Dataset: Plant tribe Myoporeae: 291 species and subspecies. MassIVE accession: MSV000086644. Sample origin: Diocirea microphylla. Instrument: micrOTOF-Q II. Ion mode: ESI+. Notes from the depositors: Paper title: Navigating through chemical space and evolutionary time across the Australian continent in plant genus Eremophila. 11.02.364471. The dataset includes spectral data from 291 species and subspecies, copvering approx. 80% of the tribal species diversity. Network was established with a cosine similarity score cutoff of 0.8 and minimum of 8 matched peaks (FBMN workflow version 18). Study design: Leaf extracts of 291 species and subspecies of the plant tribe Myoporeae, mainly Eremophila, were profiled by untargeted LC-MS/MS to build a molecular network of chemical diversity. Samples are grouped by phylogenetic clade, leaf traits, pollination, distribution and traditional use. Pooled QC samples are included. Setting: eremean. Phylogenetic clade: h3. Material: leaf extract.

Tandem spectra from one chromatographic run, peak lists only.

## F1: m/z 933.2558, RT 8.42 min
strong (>30%): 325.090 163.038
medium (5-30%): 610.176 609.215 506.247 487.123 447.138 285.116 164.041
weak (<5%): 911.157 377.093 326.090 307.075 195.066 181.050

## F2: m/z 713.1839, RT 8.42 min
strong (>30%): 177.055
medium (5-30%): 340.111 339.107 195.064 178.055 163.037 145.034
weak (<5%): 321.093 235.173 177.137

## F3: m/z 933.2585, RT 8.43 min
strong (>30%): 325.092 163.040
medium (5-30%): 650.129 649.173 609.196 488.113 487.127 461.756 326.101 309.080 307.083 289.076 286.145 285.113 181.049 164.044 145.117

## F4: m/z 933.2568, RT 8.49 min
strong (>30%): 325.092 163.042
medium (5-30%): 610.208 609.189 487.123 447.142 311.099 285.114 181.046 164.045 149.063 131.060
weak (<5%): 650.159 649.133 488.107 473.151 416.092 399.260 393.115 377.077 365.147 327.133 326.103 286.197 286.109 177.063 135.041 103.064

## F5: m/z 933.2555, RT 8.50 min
strong (>30%): 325.092 163.039
medium (5-30%): 609.194 487.111 326.104 285.110 181.049 164.043 149.058
weak (<5%): 610.190 609.291 581.218 487.166 473.173 447.139 377.168 377.075 311.097 289.264 289.072 287.208 286.120 285.162 165.042 150.054 135.046

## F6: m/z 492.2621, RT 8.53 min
strong (>30%): 311.151 293.137 167.109 149.097
medium (5-30%): 331.176 329.163 312.145 168.111 150.098 145.051 139.123 127.027 97.034 81.067

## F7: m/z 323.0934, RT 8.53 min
strong (>30%): 177.056 145.029
medium (5-30%): 199.148 187.147 178.058 163.037 137.057 121.067 117.037 107.086 99.044 95.084 69.009
weak (<5%): 289.170 273.099 231.072 201.128 189.127 171.118 159.114 147.084 146.032 145.131 134.033 133.119 109.064 93.070 89.040 81.069

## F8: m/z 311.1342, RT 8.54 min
strong (>30%): 149.098 121.099 93.072
medium (5-30%): 229.165 201.156 167.110 163.043 150.099 149.060 147.113 145.103 131.085 125.056 119.075 111.045 109.034 107.086 107.048 105.071 99.049 97.028 95.087 93.031 85.028 81.071 81.035 79.053 69.034
weak (<5%): 295.177 125.028 103.086

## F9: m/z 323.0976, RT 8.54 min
strong (>30%): 177.056
medium (5-30%): 178.057 163.047 145.098 145.030 81.070
weak (<5%): 245.181 239.179 207.151 199.147 185.133 183.185 173.087 165.124 157.098 147.111 145.128 143.097 137.058 135.119 117.076 117.034 111.041 95.085 89.035 81.035

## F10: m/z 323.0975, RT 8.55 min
strong (>30%): 177.055
medium (5-30%): 178.060 163.034 146.030 145.028 135.077 117.034
weak (<5%): 269.223 259.224 257.218 236.993 231.062 225.154 203.068 191.091 173.094 171.115 150.067 149.066 147.116 145.100 143.090 121.099 111.082 111.054 109.060 107.086 105.070 95.088 85.063 83.084

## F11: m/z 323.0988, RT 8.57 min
strong (>30%): 177.056
medium (5-30%): 249.142 178.063 169.101 163.037 147.084 145.031 135.076 133.096 111.049 83.049
weak (<5%): 287.121 245.149 197.147 183.112 162.137 145.103 138.142 135.041 117.033 93.063

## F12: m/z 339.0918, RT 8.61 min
strong (>30%): 177.057 145.030
medium (5-30%): 322.112 199.151 188.161 178.062 146.033 145.081 135.118 117.036 109.032 95.085 81.034 69.032
weak (<5%): 284.192 257.212 247.174 233.160 178.122 177.121 175.145 175.107 131.084 127.040 121.065 96.091 85.029

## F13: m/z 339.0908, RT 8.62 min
strong (>30%): 177.056
medium (5-30%): 213.169 199.154 195.065 187.144 178.063 174.134 173.143 173.092 163.110 161.144 159.127 159.086 157.106 149.097 146.030 145.096 145.030 137.062 135.117 135.074 134.039 133.106 121.102 121.065 117.033 109.031 105.069 99.081 95.088 95.050 85.029 81.080 81.037 71.052 70.035

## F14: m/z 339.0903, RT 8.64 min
strong (>30%): 177.056 145.099 145.027
medium (5-30%): 219.175 215.184 213.163 199.147 187.148 183.115 178.058 175.110 171.118 159.118 157.094 149.130 147.114 147.085 146.035 143.085 135.081 133.102 131.086 127.113 123.112 121.100 121.066 111.087 109.097 109.068 107.089 105.073 99.045 95.085 81.070 81.035 71.056

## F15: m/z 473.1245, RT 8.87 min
strong (>30%): 163.039
medium (5-30%): 312.099 307.081 283.094 181.050 164.042 149.060 85.067
weak (<5%): 225.171 191.104 125.122 117.038

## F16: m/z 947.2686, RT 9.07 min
strong (>30%): 339.110 177.055 163.038
medium (5-30%): 623.218 609.183 501.153 340.107 325.095 307.085 285.104 195.068 181.053 178.056 164.077 164.036 149.058 145.026 127.043 121.033 89.040
weak (<5%): 377.090

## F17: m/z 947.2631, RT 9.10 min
strong (>30%): 339.108 177.057 163.040
medium (5-30%): 663.199 624.209 610.182 609.178 501.155 447.145 437.133 340.170 340.107 325.083 321.088 307.074 285.113 233.038 181.055 178.055 149.060

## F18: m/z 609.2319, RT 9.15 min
strong (>30%): 177.056
medium (5-30%): 340.147 339.109 253.147 178.059 163.040 145.028 69.036
weak (<5%): 340.114 305.240 217.106 195.067 117.065

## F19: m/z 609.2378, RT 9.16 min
strong (>30%): 177.053
medium (5-30%): 429.239 361.267 340.132 339.106 253.196 178.063 163.044
weak (<5%): 607.217 341.152 321.098 319.223 308.323 303.187 233.144 187.055 121.060 117.066 83.086

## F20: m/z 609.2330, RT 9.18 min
strong (>30%): 177.055
medium (5-30%): 340.105 339.106 321.094 253.143 239.149 195.068 179.054 178.060 145.032
weak (<5%): 591.345 493.363 297.219 254.142 225.216 205.206 183.111 139.080 137.069 117.048

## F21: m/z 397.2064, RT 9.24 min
strong (>30%): 235.170
medium (5-30%): 236.171 217.159 199.147 85.030
weak (<5%): 322.211 277.201 245.151 229.168 218.165 211.165 201.114 200.185 189.086 171.114 159.116 157.101 145.101 145.050 139.076 135.079 131.086 127.045 121.098 114.110 97.026 95.085 85.067 81.068

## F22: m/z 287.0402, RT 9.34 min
strong (>30%): 135.043
medium (5-30%): 269.059 185.136 173.126 169.100 165.045 157.059 153.028 147.126 145.099 141.069 136.045 133.103 129.075 121.108 121.028 119.086 117.073 105.066 95.084 93.068 91.052 81.069 68.996

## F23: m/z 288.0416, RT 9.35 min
strong (>30%): 135.047 131.093
medium (5-30%): 242.061 213.068 187.152 165.026 159.118 153.020 147.117 146.108 145.100 136.050 133.100 129.099 121.104 121.027 119.113 119.086 110.112 105.069 93.072 83.054 79.052 68.994 67.056

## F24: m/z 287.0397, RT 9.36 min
strong (>30%): 135.044 131.086 105.069 93.068
medium (5-30%): 183.037 165.018 161.078 147.116 146.099 145.101 136.049 135.116 133.101 123.123 119.102 107.048 95.083 91.057 90.047 81.073 65.051

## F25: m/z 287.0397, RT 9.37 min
strong (>30%): 241.073 153.024 147.118 145.101 135.043 133.101 119.081 105.067 95.089 57.038
medium (5-30%): 187.070 178.997 175.153 149.089 137.057 136.047 131.089 130.107 109.100 107.081

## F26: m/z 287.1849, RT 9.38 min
strong (>30%): 216.044 171.115 146.106 145.151 143.087 135.046 133.111 131.091 130.077 120.090 119.087 105.070 97.106 95.084 93.068 80.056

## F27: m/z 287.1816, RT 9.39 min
strong (>30%): 269.220 258.034 169.102 165.016 161.128 159.116 153.020 150.155 149.051 147.117 145.125 131.087 124.087 121.033 105.070 95.083 94.066 93.067 91.055 78.040

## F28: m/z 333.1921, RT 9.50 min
strong (>30%): 173.093 161.096 147.114 133.102 121.064 119.085 105.071 95.085
medium (5-30%): 287.197 245.189 217.117 215.145 187.107 185.125 183.119 175.158 175.109 171.117 159.119 159.090 157.098 148.082 147.081 145.103 135.084 131.088 121.103 109.103 107.084 106.072 97.097 97.065 93.069 91.055 83.084 81.071

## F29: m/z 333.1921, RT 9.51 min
strong (>30%): 161.097 147.116 147.081 121.064 105.070 95.085
medium (5-30%): 287.199 269.185 225.127 215.144 213.191 213.158 201.129 189.128 187.113 185.119 174.099 173.102 171.112 162.103 159.118 159.078 157.098 151.076 149.096 146.111 145.100 133.101 131.084 121.103 119.086 107.089 95.050 93.071 91.056 81.071

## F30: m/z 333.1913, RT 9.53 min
strong (>30%): 161.095 145.101 121.066 105.070 95.087
medium (5-30%): 299.211 287.212 243.183 227.135 215.144 211.167 201.125 199.109 195.114 189.129 187.148 185.125 175.117 173.097 171.115 162.093 159.121 147.116 147.080 135.084 133.101 131.088 123.080 119.087 109.102 109.073 107.084 95.049 93.070 81.070 79.053

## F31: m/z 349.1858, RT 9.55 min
strong (>30%): 285.187 175.147 173.130 145.102 131.085 105.071
medium (5-30%): 295.162 267.174 249.164 213.157 211.153 211.111 201.127 187.147 187.102 185.133 183.119 176.157 174.135 171.118 161.095 159.127 159.080 157.104 147.113 143.084 133.101 121.102 119.086 113.020 109.063 107.084 95.087 95.052 93.069 81.070

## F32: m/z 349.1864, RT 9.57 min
strong (>30%): 285.184 175.148 173.134 145.101 131.088
medium (5-30%): 313.183 295.166 267.180 251.172 239.176 229.118 219.140 215.141 213.126 197.135 185.135 183.113 176.149 173.094 171.119 169.100 161.097 157.099 147.117 147.078 143.086 133.100 119.086 113.022 111.081 109.099 105.071 95.086 95.049 93.069 81.070

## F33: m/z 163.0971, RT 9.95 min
strong (>30%): 107.051
medium (5-30%): 115.050 108.055 105.069 95.047 91.053 79.053 77.043
weak (<5%): 135.078 135.052 89.038 69.069

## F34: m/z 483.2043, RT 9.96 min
strong (>30%): 235.170
medium (5-30%): 236.173 127.039
weak (<5%): 421.221 303.996 253.105 237.173 234.947 231.043 219.171 217.164 199.151 177.119 164.064 159.036 145.049 143.093 133.102 109.115 109.030 105.017 99.040 97.100 97.028 91.041 87.009 85.027 69.031

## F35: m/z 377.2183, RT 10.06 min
strong (>30%): 159.116 145.101
medium (5-30%): 299.199 225.158 197.130 189.128 187.154 173.130 171.115 160.120 157.101 146.103 145.153 143.084 133.099 131.088 121.065 109.103 105.069 97.102 95.090
weak (<5%): 253.191 211.149 199.148 183.121 172.120 165.077 158.106 155.087 147.116 135.079 121.102 107.088 93.072 91.052 81.070

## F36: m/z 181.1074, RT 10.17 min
strong (>30%): 135.120 121.100 107.087 95.086 93.071 91.055 79.054
medium (5-30%): 163.110 145.101 139.075 136.123 135.080 130.085 121.062 120.096 119.087 111.080 111.045 108.091 107.051 106.079 105.071 103.053 94.072 92.061 83.083 83.052 81.069 77.038 73.032 69.070 67.057
weak (<5%): 146.104 122.107 100.947 96.090

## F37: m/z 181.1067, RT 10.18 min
strong (>30%): 135.118 121.101 107.086 95.085 93.069
medium (5-30%): 163.110 145.099 139.074 134.066 130.077 125.062 121.065 119.089 117.068 109.100 108.089 107.048 106.074 105.070 97.063 95.047 94.073 91.055 81.070 81.039 79.054 77.038 69.070 67.055
weak (<5%): 164.112 146.110 135.077 111.054 98.068 92.060 72.896

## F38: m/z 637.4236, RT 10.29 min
strong (>30%): 302.225 301.216
medium (5-30%): 573.425 320.225 319.229 290.215 289.215 283.210 265.186 228.177 227.270 227.178 191.140 190.168 173.137 171.136 147.117 145.102 135.119 95.089
weak (<5%): 369.284

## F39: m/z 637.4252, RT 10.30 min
strong (>30%): 301.217 289.208
medium (5-30%): 442.238 424.248 320.223 319.224 304.366 303.223 302.221 301.327 290.226 284.167 283.236 283.203 273.220 255.213 255.179 228.175 227.188 221.153 199.144 191.141 161.134 159.132 145.118 109.105 105.068 95.086 81.067

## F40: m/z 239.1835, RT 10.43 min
strong (>30%): 147.116 133.099 119.086 109.100 107.085 105.070 95.086 91.055 81.070
medium (5-30%): 203.179 197.130 183.111 177.162 169.103 165.128 161.131 155.081 151.109 148.121 145.122 137.102 135.118 123.119 121.100 118.073 113.092 110.102 108.088 106.072 97.102 96.103 93.071 83.083 79.057 69.069 67.054
